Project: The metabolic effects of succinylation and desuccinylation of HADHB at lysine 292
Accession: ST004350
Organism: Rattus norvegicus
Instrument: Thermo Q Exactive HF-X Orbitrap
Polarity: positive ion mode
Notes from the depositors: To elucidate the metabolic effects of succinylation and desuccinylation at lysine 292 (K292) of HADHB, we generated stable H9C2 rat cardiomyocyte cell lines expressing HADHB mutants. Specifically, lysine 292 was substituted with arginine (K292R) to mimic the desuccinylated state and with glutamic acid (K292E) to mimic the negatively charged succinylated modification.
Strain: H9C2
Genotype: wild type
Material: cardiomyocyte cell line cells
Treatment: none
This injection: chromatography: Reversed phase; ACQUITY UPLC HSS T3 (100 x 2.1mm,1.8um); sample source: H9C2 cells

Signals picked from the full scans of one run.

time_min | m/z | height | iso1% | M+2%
5.09 | 219.1223 | 1.3e6 | - | -
5.10 | 388.2250 | 9.6e6 | 22 | -
5.10 | 398.2740 | 2.5e6 | - | -
5.10 | 492.2362 | 1.9e6 | - | -
5.10 | 835.2533 | 1.2e6 | - | -
5.10 | 838.1256 | 1.2e6 | - | -
5.10 | 729.7332 | 1.1e6 | - | -
5.12 | 269.1564 | 7.2e6 | 16 | -
5.12 | 526.2560 | 6.7e6 | 36 | -
5.12 | 350.1588 | 5.1e6 | 25 | -
5.12 | 347.1640 | 4.2e6 | 23 | -
5.12 | 209.0805 | 3.2e6 | - | -
5.12 | 636.2772 | 1.7e6 | - | -
5.12 | 516.3722 | 1.1e6 | - | -
5.14 | 221.1540 | 1.1e7 | 16 | -
5.14 | 295.1108 | 6.4e6 | 18 | -
5.14 | 352.1224 | 1.9e6 | - | -
5.15 | 300.2900 | 2.9e6 | - | -
5.15 | 112.8959 | 1.1e6 | - | -
5.17 | 237.1486 | 3.7e6 | - | -
5.17 | 364.1737 | 3.1e6 | - | -
5.17 | 510.1929 | 2.5e6 | - | -
5.17 | 572.2118 | 1.4e6 | - | -
5.17 | 265.1071 | 1.2e6 | - | -
5.17 | 560.3996 | 9.6e5 | - | -
5.17 | 762.5980 | 9.1e5 | - | -
5.18 | 277.1422 | 3.4e6 | - | -
5.18 | 255.1578 | 2.5e6 | - | -
5.18 | 245.1742 | 2.4e6 | - | -
5.18 | 442.3009 | 2.0e6 | - | -
5.18 | 227.1642 | 2.0e6 | - | -
5.18 | 208.1697 | 1.9e6 | - | -
5.18 | 124.1121 | 1.7e6 | - | -
5.18 | 111.0441 | 1.5e6 | - | -
5.18 | 272.1847 | 1.3e6 | - | -
5.18 | 138.1281 | 1.2e6 | - | -
5.18 | 326.1780 | 1.1e6 | - | -
5.18 | 203.1430 | 1.0e6 | - | -
5.18 | 341.1365 | 9.8e5 | - | -
5.19 | 180.1746 | 8.2e6 | - | -
5.19 | 163.1476 | 3.2e6 | - | -
5.19 | 181.1585 | 2.8e6 | - | -
5.19 | 219.1378 | 1.6e6 | - | -
5.19 | 165.0512 | 1.6e6 | - | -
5.19 | 301.1980 | 1.3e6 | - | -
5.19 | 173.1329 | 1.2e6 | - | -
5.19 | 93.0703 | 1.1e6 | - | -
5.19 | 191.1429 | 1.1e6 | - | -
5.20 | 338.1428 | 5.7e6 | 24 | -
5.20 | 188.1070 | 3.0e6 | - | -
5.20 | 295.0209 | 2.3e6 | - | -
5.20 | 381.1467 | 1.7e6 | - | -
5.20 | 244.1368 | 9.8e5 | - | -
5.22 | 139.0176 | 5.8e6 | - | -
5.22 | 328.1760 | 2.6e6 | - | -
5.22 | 592.2203 | 2.6e6 | 32 | -
5.22 | 174.0917 | 1.7e6 | - | -
5.22 | 171.1171 | 8.9e5 | - | -
5.23 | 196.0171 | 1.5e6 | - | -
5.23 | 281.1385 | 1.3e6 | - | -
5.23 | 139.0755 | 1.0e6 | - | -
5.24 | 452.1894 | 6.2e6 | 30 | -
5.24 | 216.1596 | 4.0e6 | - | -
5.24 | 235.1311 | 2.7e6 | - | -
5.24 | 260.1682 | 1.8e6 | - | -
5.24 | 293.1732 | 1.0e6 | - | -
5.24 | 175.1121 | 9.1e5 | - | -
5.25 | 195.1378 | 8.6e6 | 11 | -
5.25 | 179.0634 | 6.2e6 | - | -
5.25 | 230.1750 | 2.0e6 | - | -
5.25 | 542.2394 | 1.6e6 | - | -
5.25 | 280.1359 | 1.6e6 | - | -
5.25 | 83.0667 | 1.4e6 | - | -
5.27 | 109.5217 | 3.7e6 | - | -
5.27 | 180.1385 | 2.2e6 | - | -
5.27 | 263.2219 | 1.1e6 | - | -
5.27 | 285.2037 | 1.0e6 | - | -
5.28 | 213.1488 | 1.7e6 | - | -
5.28 | 759.5667 | 1.2e6 | - | -
5.28 | 279.2165 | 9.0e5 | - | -
5.29 | 219.1013 | 1.0e7 | 14 | -
5.30 | 232.1901 | 5.1e6 | - | -
5.30 | 253.1613 | 3.0e6 | - | -
5.30 | 346.2039 | 2.3e6 | - | -
5.30 | 184.1693 | 1.7e6 | - | -
5.30 | 151.0756 | 1.1e6 | - | -
5.30 | 704.3839 | 9.2e5 | - | -
5.30 | 269.1745 | 9.0e5 | - | -
5.32 | 195.0647 | 3.3e6 | - | -
5.32 | 299.1098 | 2.9e6 | - | -
5.32 | 277.1268 | 2.7e6 | - | -
5.32 | 180.1020 | 2.4e6 | - | -
5.32 | 157.0492 | 1.7e6 | - | -
5.32 | 294.1554 | 9.7e5 | - | -
5.33 | 307.2468 | 5.3e6 | - | -
5.33 | 351.2730 | 4.8e6 | - | -
5.33 | 329.2295 | 4.5e6 | 18 | -
5.33 | 137.1323 | 3.9e6 | - | -
5.33 | 81.0703 | 2.7e6 | - | -
5.33 | 193.0860 | 1.5e6 | - | -
5.33 | 99.5126 | 1.2e6 | - | -
5.34 | 786.5948 | 2.3e6 | - | -
5.34 | 550.2231 | 2.0e6 | - | -
5.34 | 399.1967 | 1.2e6 | - | -
5.34 | 120.1020 | 1.1e6 | - | -
5.34 | 171.1378 | 9.2e5 | - | -
5.35 | 147.0808 | 2.8e6 | - | -
5.35 | 222.1119 | 1.5e6 | - | -
5.35 | 229.1253 | 1.1e6 | - | -
5.35 | 621.4478 | 1.1e6 | - | -
5.35 | 331.2481 | 9.2e5 | - | -
5.35 | 236.1619 | 9.2e5 | - | -
5.35 | 251.1458 | 9.0e5 | - | -
5.37 | 214.1803 | 4.0e6 | - | -
5.37 | 302.3063 | 2.7e6 | - | -
5.37 | 563.7116 | 1.9e6 | - | -
5.37 | 272.2218 | 1.2e6 | - | -
5.37 | 277.1779 | 1.1e6 | - | -
5.37 | 398.1997 | 1.1e6 | - | -
5.38 | 261.1120 | 7.5e6 | 15 | -
5.38 | 213.1427 | 5.9e6 | 29 | -
5.38 | 490.2595 | 4.4e6 | 20 | -
5.38 | 289.2373 | 3.3e6 | - | -
5.38 | 275.1273 | 3.1e6 | - | -
5.38 | 284.9595 | 2.8e6 | - | -
5.38 | 293.1382 | 2.5e6 | - | -
5.38 | 324.2734 | 2.4e6 | - | -
5.38 | 286.9584 | 2.1e6 | - | -
5.38 | 247.1337 | 1.8e6 | - | -
5.38 | 275.1422 | 1.8e6 | - | -
5.38 | 241.1440 | 1.2e6 | - | -
5.38 | 253.1435 | 8.9e5 | - | -
5.39 | 368.2998 | 1.0e7 | 18 | -
5.39 | 306.1703 | 4.6e6 | - | -
5.39 | 373.2549 | 4.4e6 | 21 | -
5.39 | 425.2789 | 2.9e6 | 33 | -
5.39 | 249.1487 | 1.7e6 | - | -
5.39 | 315.1198 | 1.7e6 | - | -
5.39 | 431.2053 | 1.6e6 | - | -
5.39 | 313.1943 | 1.6e6 | - | -
5.39 | 243.1019 | 1.4e6 | - | -
5.39 | 352.2781 | 1.2e6 | - | -
5.39 | 200.1469 | 9.9e5 | - | -
5.40 | 396.1482 | 9.9e6 | 20 | -
5.40 | 267.1598 | 5.9e6 | - | -
5.40 | 301.0100 | 2.0e6 | - | -
5.40 | 332.1885 | 2.0e6 | - | -
5.40 | 442.3376 | 1.8e6 | - | -
5.42 | 145.0647 | 8.5e6 | 14 | -
5.42 | 135.0808 | 6.3e6 | - | -
5.42 | 133.0651 | 5.5e6 | - | -
5.42 | 233.1178 | 3.3e6 | - | -
5.42 | 348.3112 | 1.3e6 | - | -
5.42 | 425.3111 | 1.0e6 | - | -
5.43 | 219.1011 | 6.4e6 | - | -
5.43 | 395.3017 | 2.4e6 | - | -
5.43 | 413.3294 | 1.9e6 | - | -
5.43 | 417.2820 | 1.8e6 | - | -
5.43 | 259.2249 | 9.0e5 | - | -
5.44 | 268.1533 | 7.4e6 | - | -
5.44 | 342.1730 | 5.1e6 | - | -
5.44 | 177.1269 | 4.1e6 | - | -
5.44 | 95.0444 | 1.7e6 | - | -
5.44 | 149.1323 | 1.5e6 | - | -
5.44 | 486.3626 | 1.3e6 | - | -
5.44 | 563.9122 | 9.7e5 | - | -
5.44 | 286.1107 | 9.5e5 | - | -
5.45 | 530.3881 | 1.2e6 | - | -
5.47 | 530.3091 | 2.0e6 | - | -
5.47 | 113.0964 | 1.1e6 | - | -
5.48 | 359.2874 | 7.4e6 | 32 | -
5.48 | 258.2214 | 5.1e6 | - | -
5.48 | 276.2327 | 4.5e6 | 23 | 29
5.48 | 367.2887 | 3.2e6 | - | -
5.48 | 230.1357 | 2.1e6 | - | -
5.48 | 282.1523 | 2.1e6 | - | -
5.48 | 281.1387 | 2.1e6 | - | -
5.48 | 372.1655 | 1.6e6 | - | -
5.48 | 511.2955 | 1.3e6 | - | -
5.49 | 592.2203 | 5.6e6 | - | -
5.49 | 261.2062 | 3.4e6 | - | -
5.49 | 243.1589 | 1.2e6 | - | -
5.49 | 225.1854 | 1.2e6 | - | -
5.49 | 253.1631 | 1.1e6 | - | -
5.50 | 168.1384 | 9.4e6 | - | -
5.50 | 333.2632 | 6.6e6 | - | -
5.50 | 604.3245 | 2.9e6 | 40 | -
5.50 | 368.2664 | 1.9e6 | - | -
5.50 | 224.0921 | 1.5e6 | - | -
5.50 | 283.1881 | 1.4e6 | - | -
5.50 | 239.1637 | 1.1e6 | - | -
5.52 | 361.1779 | 7.7e6 | 19 | -
5.52 | 761.5916 | 3.9e6 | - | -
5.52 | 459.2649 | 9.5e5 | - | -
5.53 | 412.3255 | 7.1e6 | - | -
5.53 | 292.2068 | 3.7e6 | - | -
5.53 | 300.2905 | 2.8e6 | 29 | -
5.53 | 258.2063 | 1.7e6 | - | -
5.53 | 183.0100 | 1.1e6 | - | -
5.54 | 307.2471 | 4.4e6 | - | -
5.54 | 590.1985 | 2.5e6 | - | -
5.54 | 456.3155 | 2.3e6 | - | -
5.54 | 412.2900 | 1.5e6 | - | -
5.54 | 759.8355 | 1.4e6 | - | -
5.54 | 96.9224 | 1.2e6 | - | -
5.54 | 751.5515 | 1.2e6 | - | -
5.55 | 305.2322 | 1.1e7 | - | -
5.55 | 311.2218 | 5.5e6 | 22 | -
5.55 | 245.1172 | 4.8e6 | - | -
5.55 | 263.1279 | 4.5e6 | - | -
5.55 | 456.3520 | 2.6e6 | - | -
5.55 | 275.1272 | 2.4e6 | - | -
5.55 | 285.0891 | 2.1e6 | - | -
5.55 | 217.1218 | 1.6e6 | - | -
5.55 | 191.1641 | 1.2e6 | - | -
5.55 | 735.5764 | 1.2e6 | - | -
5.55 | 311.1428 | 1.1e6 | - | -
5.55 | 419.3161 | 9.8e5 | - | -
5.57 | 338.1427 | 8.7e6 | 18 | -
5.57 | 310.2167 | 7.2e6 | - | -
5.57 | 114.0169 | 1.8e6 | - | -
5.57 | 351.2146 | 1.5e6 | - | -
5.58 | 223.0962 | 2.9e6 | - | -
5.58 | 225.1487 | 2.3e6 | - | -
5.58 | 762.5993 | 2.2e6 | - | -
5.58 | 284.9731 | 1.3e6 | - | -
5.58 | 785.5880 | 9.5e5 | - | -
5.59 | 166.1229 | 8.8e6 | - | -
5.59 | 102.5359 | 3.3e6 | - | -
5.59 | 293.2097 | 1.9e6 | - | -
5.59 | 215.9831 | 1.6e6 | - | -
5.59 | 500.3420 | 1.6e6 | - | -
5.59 | 275.1636 | 1.1e6 | - | -
5.60 | 152.1068 | 7.7e6 | - | -
5.60 | 333.2637 | 6.8e6 | - | -
5.60 | 351.2737 | 5.2e6 | - | -
5.60 | 373.2554 | 4.2e6 | - | -
5.60 | 734.5709 | 3.7e6 | 59 | -
5.60 | 429.1885 | 3.5e6 | - | -
5.60 | 117.1023 | 3.2e6 | - | -
5.60 | 167.1064 | 2.8e6 | - | -
5.60 | 372.2430 | 1.3e6 | - | -
5.60 | 217.1589 | 9.3e5 | - | -
5.62 | 80.0500 | 9.6e6 | - | -
5.62 | 327.2144 | 7.5e6 | 19 | -
5.62 | 222.1695 | 7.1e6 | - | -
5.62 | 111.5227 | 5.9e6 | - | -
5.62 | 233.1044 | 5.3e6 | - | -
5.62 | 139.9878 | 5.3e6 | - | -
5.62 | 786.4405 | 3.7e6 | 50 | -
5.62 | 128.1433 | 3.7e6 | - | -
5.62 | 158.9864 | 3.6e6 | - | -
5.62 | 141.9834 | 2.3e6 | - | -
5.62 | 129.0702 | 2.1e6 | - | -
5.62 | 306.2349 | 1.8e6 | - | -
5.62 | 211.1232 | 1.6e6 | - | -
5.62 | 418.2625 | 1.6e6 | - | -
5.62 | 479.1879 | 1.3e6 | - | -
5.62 | 273.0930 | 1.2e6 | - | -
5.63 | 90.5074 | 4.4e6 | - | -
5.63 | 786.4500 | 3.7e6 | 50 | -
5.63 | 235.1911 | 3.6e6 | - | -
5.63 | 195.1231 | 2.2e6 | - | -
5.63 | 179.1433 | 1.8e6 | - | -
5.63 | 751.5405 | 1.6e6 | - | -
5.63 | 257.1718 | 1.4e6 | - | -
5.63 | 233.1540 | 1.3e6 | - | -
5.64 | 113.0170 | 4.8e6 | - | -
5.64 | 393.2850 | 3.6e6 | - | -
5.64 | 415.2668 | 2.4e6 | - | -
5.64 | 665.2356 | 2.0e6 | - | -
5.64 | 207.1738 | 1.5e6 | - | -
5.64 | 108.0448 | 1.5e6 | - | -
5.64 | 136.1123 | 1.1e6 | - | -
5.64 | 104.0306 | 1.1e6 | - | -
5.64 | 171.1376 | 1.1e6 | - | -
5.64 | 115.9645 | 1.1e6 | - | -
5.65 | 340.2825 | 8.2e6 | 27 | -
5.65 | 122.5474 | 8.2e6 | - | -
5.65 | 256.2638 | 8.0e6 | 16 | -
5.65 | 217.1437 | 3.6e6 | - | -
5.65 | 296.2572 | 2.1e6 | - | -
5.65 | 759.9826 | 1.8e6 | - | -
5.65 | 274.2186 | 1.7e6 | - | -
5.65 | 90.0918 | 1.5e6 | - | -
5.65 | 79.8244 | 1.2e6 | - | -
5.65 | 275.4609 | 9.7e5 | - | -
5.67 | 371.2393 | 6.3e6 | - | -
5.67 | 79.5734 | 5.0e6 | - | -
5.67 | 334.2941 | 4.0e6 | - | -
5.67 | 79.5762 | 3.5e6 | - | -
5.67 | 701.5528 | 2.0e6 | - | -
5.67 | 149.0962 | 1.3e6 | - | -
5.68 | 90.0554 | 5.7e6 | - | -
5.68 | 199.1693 | 3.1e6 | - | -
5.68 | 454.3364 | 2.9e6 | - | -
5.68 | 762.5868 | 2.3e6 | - | -
5.68 | 90.5828 | 1.2e6 | - | -
5.68 | 387.2136 | 1.1e6 | - | -
5.68 | 301.2849 | 1.0e6 | - | -
5.68 | 146.9804 | 9.5e5 | - | -
5.69 | 307.2468 | 4.9e6 | - | -
5.69 | 205.1587 | 1.4e6 | - | -
5.69 | 181.1587 | 1.4e6 | - | -
5.69 | 123.0497 | 1.1e6 | - | -
5.69 | 79.8268 | 9.5e5 | - | -
5.70 | 384.3094 | 1.1e7 | 21 | -
5.70 | 285.2889 | 5.6e6 | 26 | -
5.70 | 279.2167 | 3.3e6 | - | -
5.70 | 411.3149 | 3.2e6 | - | -
5.70 | 318.2652 | 3.0e6 | - | -
5.70 | 111.5189 | 2.1e6 | - | -
5.70 | 291.2165 | 1.8e6 | - | -
5.70 | 123.0406 | 1.4e6 | - | -
5.70 | 202.1804 | 1.3e6 | - | -
5.70 | 429.3367 | 1.3e6 | - | -
5.70 | 79.9903 | 1.2e6 | - | -
5.70 | 519.1355 | 1.1e6 | - | -
5.70 | 197.1537 | 1.0e6 | - | -
5.70 | 143.0341 | 1.0e6 | - | -
5.70 | 522.2285 | 9.5e5 | - | -
5.72 | 343.2947 | 8.9e6 | - | -
5.72 | 299.0619 | 2.9e6 | - | -
5.72 | 447.2001 | 2.5e6 | - | -
5.72 | 90.5798 | 1.5e6 | - | -
5.72 | 99.0808 | 1.4e6 | - | -
5.72 | 313.1993 | 1.4e6 | - | -
5.73 | 328.1759 | 4.3e6 | - | -
5.73 | 240.2322 | 3.7e6 | - | -
5.73 | 322.0779 | 2.4e6 | - | -
5.73 | 379.3048 | 1.2e6 | - | -
5.73 | 704.5245 | 1.1e6 | - | -
5.74 | 450.3783 | 1.1e7 | 25 | -
5.74 | 293.1394 | 1.1e7 | - | -
5.74 | 111.0397 | 8.6e6 | - | -
5.74 | 327.2142 | 8.3e6 | - | -
5.74 | 132.5313 | 8.0e6 | - | -
5.74 | 351.2726 | 7.0e6 | - | -
5.74 | 90.5074 | 5.0e6 | - | -
5.74 | 81.5211 | 4.9e6 | - | -
5.74 | 253.1441 | 3.8e6 | - | -
5.74 | 235.1328 | 2.9e6 | - | -
5.74 | 233.1178 | 2.9e6 | - | -
5.74 | 181.0149 | 2.8e6 | - | -
5.74 | 207.1384 | 2.1e6 | - | -
5.74 | 161.1328 | 2.1e6 | - | -
5.74 | 156.1467 | 1.3e6 | - | -
5.75 | 94.0457 | 9.2e6 | - | -
5.75 | 373.2550 | 5.9e6 | - | -
5.75 | 428.3357 | 5.6e6 | - | -
5.75 | 333.2634 | 5.2e6 | - | -
5.75 | 190.0497 | 2.5e6 | - | -
5.75 | 636.3024 | 2.0e6 | - | -
5.75 | 202.9697 | 1.5e6 | - | -
5.75 | 472.3601 | 1.4e6 | - | -
5.75 | 146.0683 | 1.3e6 | - | -
5.75 | 370.3555 | 1.0e6 | - | -
5.75 | 251.0468 | 9.5e5 | - | -
5.76 | 123.1169 | 2.6e6 | - | -
5.76 | 268.9978 | 2.4e6 | - | -
5.76 | 527.3197 | 2.0e6 | - | -
5.76 | 395.3001 | 1.9e6 | - | -
5.76 | 95.0444 | 1.8e6 | - | -
5.76 | 133.5302 | 1.7e6 | - | -
5.76 | 453.1684 | 1.5e6 | - | -
5.76 | 231.1378 | 1.4e6 | - | -
5.76 | 106.0656 | 1.4e6 | - | -
5.76 | 224.6912 | 1.1e6 | - | -
5.76 | 759.8362 | 1.0e6 | - | -
5.76 | 163.1120 | 9.9e5 | - | -
5.76 | 121.0234 | 9.6e5 | - | -
5.78 | 181.1221 | 1.1e7 | 15 | -
5.78 | 211.1695 | 1.0e7 | 16 | -
5.78 | 229.1797 | 8.3e6 | - | -
5.78 | 95.0862 | 8.1e6 | - | -
5.78 | 193.1587 | 8.0e6 | 17 | -
5.78 | 109.1015 | 7.1e6 | - | -
5.78 | 156.9908 | 7.0e6 | - | -
5.78 | 175.1482 | 5.8e6 | - | -
5.78 | 199.1326 | 5.7e6 | - | -
5.78 | 297.1335 | 2.9e6 | - | -
5.78 | 186.2215 | 2.6e6 | - | -
5.78 | 165.1640 | 2.0e6 | - | -
5.78 | 283.1005 | 1.9e6 | - | -
5.78 | 118.0472 | 1.8e6 | - | -
5.78 | 538.4308 | 1.7e6 | - | -
5.78 | 751.5516 | 1.6e6 | - | -
5.78 | 456.3527 | 1.4e6 | - | -
5.78 | 611.1826 | 1.2e6 | - | -
5.78 | 284.9728 | 9.5e5 | - | -
5.78 | 93.0703 | 9.0e5 | - | -
5.79 | 200.9961 | 4.4e6 | - | -
5.79 | 494.4058 | 4.3e6 | 33 | -
5.79 | 112.5199 | 2.8e6 | - | -
5.79 | 424.1785 | 2.2e6 | - | -
5.79 | 636.2938 | 1.6e6 | - | -
5.79 | 372.2436 | 1.3e6 | - | -
5.79 | 592.2199 | 9.6e5 | - | -
5.79 | 350.2617 | 9.3e5 | - | -
5.80 | 313.2361 | 2.0e6 | - | -
